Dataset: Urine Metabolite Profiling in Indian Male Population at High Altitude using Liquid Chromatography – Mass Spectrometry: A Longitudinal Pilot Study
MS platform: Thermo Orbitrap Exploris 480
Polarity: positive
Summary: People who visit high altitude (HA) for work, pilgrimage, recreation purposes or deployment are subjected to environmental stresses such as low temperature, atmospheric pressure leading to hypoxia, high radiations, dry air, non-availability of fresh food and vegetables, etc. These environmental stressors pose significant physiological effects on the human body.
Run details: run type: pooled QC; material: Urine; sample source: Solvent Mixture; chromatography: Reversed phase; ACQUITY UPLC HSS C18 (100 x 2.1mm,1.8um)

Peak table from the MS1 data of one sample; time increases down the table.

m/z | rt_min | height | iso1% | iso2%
387.202 | 6.52 | 3.2e6 | - | -
366.213 | 6.52 | 2.6e6 | - | -
510.237 | 6.52 | 2.6e6 | - | -
173.096 | 6.52 | 2.5e6 | - | -
229.123 | 6.52 | 2.3e6 | - | -
501.209 | 6.52 | 2.2e6 | - | -
400.161 | 6.52 | 2.0e6 | - | -
155.143 | 6.52 | 1.9e6 | - | -
455.192 | 6.52 | 1.9e6 | - | -
388.125 | 6.54 | 1.6e7 | 23 | -
271.202 | 6.54 | 1.5e7 | - | -
422.203 | 6.54 | 1.1e7 | 19 | -
314.197 | 6.54 | 1.0e7 | 17 | -
336.163 | 6.54 | 6.0e6 | - | -
195.066 | 6.54 | 5.2e6 | - | -
279.160 | 6.54 | 5.0e6 | - | -
306.138 | 6.54 | 4.7e6 | - | -
213.128 | 6.54 | 4.6e6 | - | -
149.024 | 6.54 | 3.7e6 | - | -
472.219 | 6.54 | 3.5e6 | - | -
420.224 | 6.54 | 3.3e6 | - | -
328.176 | 6.54 | 2.9e6 | - | -
341.208 | 6.54 | 2.9e6 | - | -
185.133 | 6.54 | 2.8e6 | - | -
135.044 | 6.54 | 2.7e6 | - | -
353.171 | 6.54 | 2.6e6 | - | -
157.101 | 6.54 | 2.4e6 | - | -
297.153 | 6.54 | 2.3e6 | - | -
188.071 | 6.54 | 2.0e6 | - | -
484.186 | 6.54 | 1.8e6 | - | -
526.233 | 6.56 | 1.5e7 | 26 | -
249.124 | 6.56 | 6.3e6 | - | -
287.149 | 6.56 | 6.3e6 | - | -
521.199 | 6.56 | 5.8e6 | - | -
369.239 | 6.56 | 5.0e6 | - | -
237.113 | 6.56 | 5.0e6 | - | -
247.108 | 6.56 | 4.1e6 | - | -
360.239 | 6.56 | 3.9e6 | - | -
175.112 | 6.56 | 3.3e6 | - | -
385.150 | 6.56 | 3.2e6 | - | -
388.161 | 6.56 | 3.0e6 | - | -
338.179 | 6.56 | 3.0e6 | - | -
454.227 | 6.56 | 2.8e6 | - | -
382.208 | 6.56 | 2.6e6 | - | -
433.219 | 6.56 | 2.2e6 | - | -
304.176 | 6.56 | 1.9e6 | - | -
394.198 | 6.57 | 7.6e6 | - | -
193.123 | 6.57 | 7.5e6 | 15 | -
242.139 | 6.57 | 6.8e6 | - | -
416.265 | 6.57 | 6.5e6 | - | -
298.165 | 6.57 | 5.7e6 | - | -
288.163 | 6.57 | 5.7e6 | - | -
297.091 | 6.57 | 5.2e6 | - | -
256.191 | 6.57 | 4.6e6 | - | -
356.208 | 6.57 | 4.5e6 | - | -
260.150 | 6.57 | 4.1e6 | - | -
570.256 | 6.57 | 3.8e6 | - | -
429.188 | 6.57 | 3.4e6 | - | -
449.203 | 6.57 | 2.8e6 | - | -
197.129 | 6.57 | 2.2e6 | - | -
423.198 | 6.57 | 2.1e6 | - | -
261.149 | 6.57 | 1.9e6 | - | -
225.124 | 6.57 | 1.7e6 | - | -
278.106 | 6.59 | 1.4e7 | - | -
129.066 | 6.59 | 5.1e6 | - | -
260.096 | 6.59 | 4.9e6 | - | -
362.208 | 6.59 | 4.3e6 | - | -
466.266 | 6.59 | 3.8e6 | - | -
175.148 | 6.59 | 3.6e6 | - | -
352.213 | 6.59 | 3.5e6 | - | -
281.148 | 6.59 | 3.2e6 | - | -
147.077 | 6.59 | 3.0e6 | - | -
289.111 | 6.59 | 2.8e6 | - | -
416.156 | 6.59 | 2.6e6 | - | -
389.218 | 6.59 | 2.5e6 | - | -
360.185 | 6.59 | 1.8e6 | - | -
368.208 | 6.60 | 1.7e7 | 19 | -
347.171 | 6.60 | 9.8e6 | 18 | -
281.139 | 6.60 | 7.2e6 | - | -
191.143 | 6.60 | 7.1e6 | - | -
311.150 | 6.60 | 7.0e6 | - | -
264.127 | 6.60 | 5.7e6 | - | -
263.128 | 6.60 | 5.4e6 | - | -
209.154 | 6.60 | 4.4e6 | - | -
474.198 | 6.60 | 4.1e6 | - | -
153.128 | 6.60 | 3.7e6 | - | -
316.176 | 6.60 | 3.7e6 | - | -
133.101 | 6.60 | 3.0e6 | - | -
438.198 | 6.60 | 2.8e6 | - | -
445.208 | 6.60 | 2.7e6 | - | -
426.234 | 6.60 | 1.9e6 | - | -
191.107 | 6.62 | 1.4e7 | 12 | -
209.118 | 6.62 | 1.3e7 | 12 | -
245.139 | 6.62 | 1.2e7 | - | -
487.164 | 6.62 | 8.4e6 | - | -
402.177 | 6.62 | 8.2e6 | - | -
227.128 | 6.62 | 8.0e6 | - | -
505.295 | 6.62 | 6.0e6 | - | -
292.118 | 6.62 | 5.3e6 | - | -
163.112 | 6.62 | 4.7e6 | - | -
164.038 | 6.62 | 4.6e6 | - | -
431.203 | 6.62 | 4.6e6 | - | -
483.148 | 6.62 | 4.2e6 | - | -
181.086 | 6.62 | 4.1e6 | - | -
460.219 | 6.62 | 4.0e6 | - | -
181.123 | 6.62 | 3.7e6 | - | -
350.164 | 6.62 | 3.4e6 | - | -
198.113 | 6.62 | 2.2e6 | - | -
145.101 | 6.62 | 1.9e6 | - | -
122.027 | 6.62 | 1.9e6 | - | -
307.191 | 6.62 | 1.7e6 | - | -
427.197 | 6.64 | 1.7e7 | 25 | -
461.166 | 6.64 | 1.7e7 | 22 | -
354.177 | 6.64 | 9.8e6 | - | -
319.129 | 6.64 | 7.5e6 | - | -
237.116 | 6.64 | 7.4e6 | - | -
398.200 | 6.64 | 5.9e6 | - | -
498.198 | 6.64 | 5.6e6 | - | -
346.187 | 6.64 | 5.4e6 | - | -
283.155 | 6.64 | 5.3e6 | - | -
466.229 | 6.64 | 4.7e6 | - | -
376.187 | 6.64 | 4.7e6 | - | -
332.207 | 6.64 | 4.0e6 | - | -
461.313 | 6.64 | 3.6e6 | - | -
251.132 | 6.64 | 2.7e6 | - | -
275.186 | 6.64 | 2.7e6 | - | -
155.107 | 6.64 | 2.6e6 | - | -
475.201 | 6.64 | 2.5e6 | - | -
418.208 | 6.64 | 2.3e6 | - | -
117.070 | 6.64 | 2.1e6 | - | -
233.121 | 6.64 | 2.1e6 | - | -
275.132 | 6.64 | 1.9e6 | - | -
241.144 | 6.64 | 1.8e6 | - | -
263.165 | 6.64 | 1.8e6 | - | -
476.177 | 6.65 | 1.7e7 | 21 | -
508.219 | 6.65 | 1.6e7 | - | -
358.223 | 6.65 | 1.5e7 | 18 | -
211.133 | 6.65 | 1.5e7 | - | -
443.156 | 6.65 | 1.3e7 | - | -
468.245 | 6.65 | 1.1e7 | 17 | -
255.160 | 6.65 | 9.3e6 | - | -
362.164 | 6.65 | 9.3e6 | - | -
423.166 | 6.65 | 7.2e6 | - | -
339.192 | 6.65 | 6.8e6 | - | -
393.239 | 6.65 | 6.6e6 | - | -
425.145 | 6.65 | 6.2e6 | - | -
492.172 | 6.65 | 6.0e6 | - | -
448.255 | 6.65 | 4.8e6 | - | -
487.229 | 6.65 | 3.7e6 | - | -
396.187 | 6.65 | 3.6e6 | - | -
283.118 | 6.65 | 3.5e6 | - | -
257.175 | 6.65 | 3.5e6 | - | -
265.107 | 6.65 | 2.9e6 | - | -
171.138 | 6.65 | 2.4e6 | - | -
165.055 | 6.65 | 2.4e6 | - | -
416.211 | 6.65 | 2.0e6 | - | -
223.097 | 6.65 | 2.0e6 | - | -
487.193 | 6.67 | 1.5e7 | 25 | -
538.229 | 6.67 | 8.6e6 | - | -
356.190 | 6.67 | 7.3e6 | - | -
130.065 | 6.67 | 7.1e6 | - | -
586.287 | 6.67 | 6.4e6 | - | -
512.214 | 6.67 | 5.8e6 | - | -
294.134 | 6.67 | 5.4e6 | - | -
418.281 | 6.67 | 4.0e6 | - | -
547.214 | 6.67 | 3.6e6 | - | -
189.091 | 6.67 | 3.5e6 | - | -
233.118 | 6.67 | 3.3e6 | - | -
336.181 | 6.67 | 2.8e6 | - | -
416.193 | 6.67 | 2.3e6 | - | -
334.169 | 6.67 | 1.9e6 | - | -
460.210 | 6.67 | 1.9e6 | - | -
530.206 | 6.69 | 1.6e7 | 21 | -
172.076 | 6.69 | 1.2e7 | - | -
699.240 | 6.69 | 9.7e6 | - | -
207.102 | 6.69 | 9.4e6 | - | -
115.054 | 6.69 | 5.8e6 | - | -
293.139 | 6.69 | 5.8e6 | - | -
414.250 | 6.69 | 5.5e6 | - | -
306.138 | 6.69 | 4.5e6 | - | -
451.218 | 6.69 | 4.4e6 | - | -
197.081 | 6.69 | 3.7e6 | - | -
289.165 | 6.69 | 3.7e6 | - | -
258.134 | 6.69 | 3.5e6 | - | -
412.234 | 6.69 | 2.4e6 | - | -
402.250 | 6.69 | 2.0e6 | - | -
330.192 | 6.69 | 1.9e6 | - | -
318.174 | 6.69 | 1.8e6 | - | -
446.312 | 6.69 | 1.8e6 | - | -
568.240 | 6.70 | 1.4e7 | - | -
356.244 | 6.70 | 1.4e7 | 15 | -
206.082 | 6.70 | 1.3e7 | - | -
247.133 | 6.70 | 8.4e6 | 19 | -
364.197 | 6.70 | 7.9e6 | - | -
789.381 | 6.70 | 6.4e6 | - | -
301.119 | 6.70 | 6.1e6 | - | -
441.177 | 6.70 | 6.0e6 | - | -
374.164 | 6.70 | 2.3e6 | - | -
183.138 | 6.70 | 2.2e6 | - | -
370.169 | 6.72 | 1.6e7 | - | -
317.114 | 6.72 | 1.5e7 | - | -
292.195 | 6.72 | 1.1e7 | 17 | -
225.113 | 6.72 | 7.9e6 | - | -
290.179 | 6.72 | 6.4e6 | - | -
165.091 | 6.72 | 5.8e6 | - | -
355.232 | 6.72 | 5.7e6 | - | -
243.123 | 6.72 | 5.0e6 | - | -
505.295 | 6.72 | 4.6e6 | - | -
135.117 | 6.72 | 4.1e6 | - | -
334.205 | 6.72 | 4.0e6 | - | -
333.207 | 6.72 | 3.1e6 | - | -
435.253 | 6.72 | 3.0e6 | - | -
587.319 | 6.72 | 2.9e6 | - | -
351.217 | 6.72 | 2.9e6 | - | -
605.332 | 6.72 | 2.7e6 | - | -
372.185 | 6.72 | 2.7e6 | - | -
370.198 | 6.72 | 2.2e6 | - | -
149.060 | 6.72 | 1.9e6 | - | -
486.234 | 6.74 | 1.7e7 | 20 | -
387.202 | 6.74 | 1.6e7 | - | -
195.138 | 6.74 | 1.2e7 | - | -
149.133 | 6.74 | 1.1e7 | - | -
429.174 | 6.74 | 1.1e7 | - | -
130.050 | 6.74 | 9.9e6 | - | -
418.172 | 6.74 | 8.0e6 | - | -
467.224 | 6.74 | 7.5e6 | - | -
213.149 | 6.74 | 6.5e6 | - | -
387.166 | 6.74 | 6.5e6 | - | -
447.093 | 6.74 | 5.8e6 | - | -
177.128 | 6.74 | 5.4e6 | - | -
546.255 | 6.74 | 4.5e6 | - | -
452.250 | 6.74 | 4.5e6 | - | -
362.254 | 6.74 | 4.2e6 | - | -
550.323 | 6.74 | 4.2e6 | - | -
408.187 | 6.74 | 3.8e6 | 43 | -
443.192 | 6.74 | 3.7e6 | - | -
417.213 | 6.74 | 3.4e6 | - | -
425.182 | 6.74 | 3.2e6 | - | -
392.192 | 6.74 | 3.1e6 | - | -
437.145 | 6.74 | 2.9e6 | - | -
147.117 | 6.74 | 2.8e6 | - | -
211.170 | 6.74 | 2.3e6 | - | -
223.170 | 6.74 | 2.2e6 | - | -
409.154 | 6.74 | 2.1e6 | - | -
493.208 | 6.74 | 1.9e6 | - | -
435.224 | 6.74 | 1.9e6 | - | -
212.137 | 6.74 | 1.8e6 | - | -
241.180 | 6.74 | 1.8e6 | - | -
449.232 | 6.75 | 8.4e6 | - | -
515.188 | 6.75 | 7.0e6 | - | -
316.212 | 6.75 | 5.2e6 | - | -
235.133 | 6.75 | 4.6e6 | - | -
296.186 | 6.75 | 3.4e6 | - | -
261.112 | 6.75 | 3.1e6 | - | -
169.123 | 6.75 | 2.8e6 | - | -
279.123 | 6.75 | 2.6e6 | - | -
254.147 | 6.75 | 1.9e6 | - | -
444.224 | 6.77 | 1.3e7 | - | -
370.223 | 6.77 | 1.0e7 | 22 | -
474.198 | 6.77 | 8.1e6 | - | -
314.197 | 6.77 | 5.1e6 | - | -
226.144 | 6.77 | 4.7e6 | - | -
650.375 | 6.77 | 3.8e6 | - | -
398.255 | 6.77 | 3.3e6 | - | -
346.259 | 6.77 | 3.1e6 | - | -
229.155 | 6.77 | 2.9e6 | - | -
360.239 | 6.79 | 8.3e6 | - | -
142.123 | 6.79 | 8.1e6 | - | -
384.225 | 6.79 | 5.6e6 | - | -
225.160 | 6.79 | 5.0e6 | - | -
604.334 | 6.79 | 4.4e6 | - | -
492.245 | 6.79 | 3.9e6 | - | -
473.232 | 6.80 | 1.0e7 | 34 | -
308.153 | 6.80 | 6.1e6 | - | -
362.200 | 6.80 | 5.7e6 | - | -
226.373 | 6.80 | 5.2e6 | - | -
318.228 | 6.80 | 4.9e6 | - | -
161.060 | 6.80 | 2.7e6 | - | -
336.146 | 6.80 | 2.4e6 | - | -
346.205 | 6.82 | 7.0e6 | - | -
151.075 | 6.82 | 5.6e6 | - | -
526.232 | 6.82 | 4.2e6 | - | -
416.265 | 6.82 | 4.1e6 | - | -
269.175 | 6.82 | 2.9e6 | - | -
205.123 | 6.82 | 2.5e6 | - | -
476.214 | 6.82 | 2.4e6 | - | -
384.148 | 6.82 | 2.3e6 | - | -
265.144 | 6.84 | 1.6e7 | - | -
181.086 | 6.84 | 1.5e7 | - | -
330.174 | 6.84 | 1.2e7 | 13 | -
460.219 | 6.84 | 8.7e6 | 13 | -
163.076 | 6.84 | 5.7e6 | - | -
422.185 | 6.84 | 2.1e6 | - | -
452.192 | 6.85 | 1.4e7 | 21 | -
209.118 | 6.85 | 1.3e7 | - | -
247.133 | 6.85 | 8.4e6 | - | -
463.158 | 6.85 | 7.8e6 | - | -
176.071 | 6.85 | 7.7e6 | - | -
320.186 | 6.85 | 3.8e6 | - | -
346.223 | 6.85 | 3.7e6 | - | -
372.148 | 6.85 | 2.2e6 | - | -
456.187 | 6.85 | 2.0e6 | - | -
356.207 | 6.85 | 1.8e6 | - | -
228.196 | 6.87 | 1.4e7 | - | -
450.177 | 6.87 | 1.0e7 | 24 | -
329.216 | 6.87 | 9.2e6 | - | -
191.107 | 6.87 | 8.6e6 | - | -
133.065 | 6.87 | 5.6e6 | - | -
488.250 | 6.87 | 5.5e6 | - | -
427.197 | 6.87 | 5.2e6 | - | -
320.150 | 6.87 | 5.1e6 | - | -
478.229 | 6.87 | 5.1e6 | - | -
167.107 | 6.87 | 4.7e6 | - | -
262.165 | 6.87 | 4.6e6 | - | -
208.097 | 6.87 | 4.4e6 | - | -
149.096 | 6.87 | 3.6e6 | - | -
189.095 | 6.87 | 3.1e6 | - | -
595.251 | 6.87 | 3.0e6 | - | -
263.128 | 6.87 | 2.5e6 | - | -
385.150 | 6.87 | 2.4e6 | - | -
357.192 | 6.87 | 2.4e6 | - | -
402.177 | 6.87 | 2.4e6 | - | -
402.213 | 6.87 | 2.4e6 | - | -
326.197 | 6.87 | 2.3e6 | - | -
340.176 | 6.87 | 2.2e6 | - | -
520.276 | 6.87 | 2.0e6 | - | -
410.203 | 6.87 | 1.8e6 | - | -
319.166 | 6.87 | 1.8e6 | - | -
195.138 | 6.88 | 1.1e7 | 16 | -
299.128 | 6.88 | 8.7e6 | - | -
535.193 | 6.88 | 6.9e6 | - | -
253.180 | 6.88 | 5.7e6 | - | -
475.161 | 6.88 | 5.6e6 | - | -
466.266 | 6.88 | 4.4e6 | - | -
431.229 | 6.88 | 3.9e6 | - | -
475.266 | 6.88 | 3.9e6 | - | -
502.229 | 6.88 | 3.8e6 | - | -
257.175 | 6.88 | 3.4e6 | - | -
469.206 | 6.88 | 3.2e6 | - | -
273.207 | 6.88 | 3.1e6 | - | -
245.118 | 6.88 | 3.1e6 | - | -
415.234 | 6.88 | 2.7e6 | - | -
304.158 | 6.88 | 2.7e6 | - | -
261.124 | 6.88 | 2.6e6 | - | -
314.143 | 6.88 | 2.4e6 | - | -
143.107 | 6.88 | 2.2e6 | - | -
271.191 | 6.88 | 2.2e6 | - | -
335.222 | 6.88 | 2.1e6 | - | -
407.211 | 6.88 | 2.1e6 | - | -
299.186 | 6.88 | 1.9e6 | - | -
480.245 | 6.88 | 1.9e6 | - | -
325.165 | 6.88 | 1.9e6 | - | -
195.102 | 6.90 | 1.4e7 | - | -
283.166 | 6.90 | 1.4e7 | 17 | 8
380.192 | 6.90 | 1.3e7 | - | -
595.350 | 6.90 | 1.2e7 | - | -
211.133 | 6.90 | 1.1e7 | 12 | -
464.250 | 6.90 | 1.0e7 | 22 | -
262.063 | 6.90 | 8.6e6 | - | -
462.234 | 6.90 | 7.8e6 | 26 | -
591.319 | 6.90 | 7.2e6 | - | -
303.163 | 6.90 | 4.7e6 | - | -
387.166 | 6.90 | 4.2e6 | - | -
221.190 | 6.90 | 3.7e6 | - | -
353.233 | 6.90 | 3.6e6 | - | -
386.164 | 6.90 | 3.1e6 | - | -
343.176 | 6.90 | 2.9e6 | - | -
167.071 | 6.90 | 2.8e6 | - | -
449.239 | 6.90 | 2.7e6 | - | -
279.123 | 6.90 | 2.7e6 | - | -
494.260 | 6.90 | 2.7e6 | - | -
394.208 | 6.90 | 2.7e6 | - | -
278.143 | 6.90 | 2.5e6 | - | -
361.187 | 6.90 | 2.3e6 | - | -
187.133 | 6.90 | 2.1e6 | - | -
354.192 | 6.90 | 2.1e6 | - | -
433.244 | 6.90 | 2.0e6 | - | -
147.117 | 6.90 | 1.9e6 | - | -
307.191 | 6.90 | 1.8e6 | - | -
351.217 | 6.90 | 1.7e6 | - | -
356.244 | 6.92 | 1.2e7 | 25 | -
507.281 | 6.92 | 1.2e7 | - | -
165.091 | 6.92 | 9.0e6 | - | -
489.270 | 6.92 | 7.9e6 | - | -
448.219 | 6.92 | 7.0e6 | 27 | -
226.144 | 6.92 | 6.9e6 | - | -
193.123 | 6.92 | 6.4e6 | - | -
290.143 | 6.92 | 5.5e6 | - | -
312.181 | 6.92 | 3.9e6 | - | -
479.250 | 6.92 | 3.7e6 | - | -
454.208 | 6.92 | 3.4e6 | - | -
164.038 | 6.92 | 3.4e6 | - | -
365.233 | 6.92 | 3.3e6 | - | -
265.180 | 6.92 | 3.0e6 | - | -
323.186 | 6.92 | 2.9e6 | - | -
370.133 | 6.92 | 2.8e6 | - | -
506.203 | 6.92 | 2.5e6 | - | -
551.261 | 6.92 | 2.4e6 | - | -
447.198 | 6.92 | 2.3e6 | - | -
161.133 | 6.92 | 2.2e6 | - | -
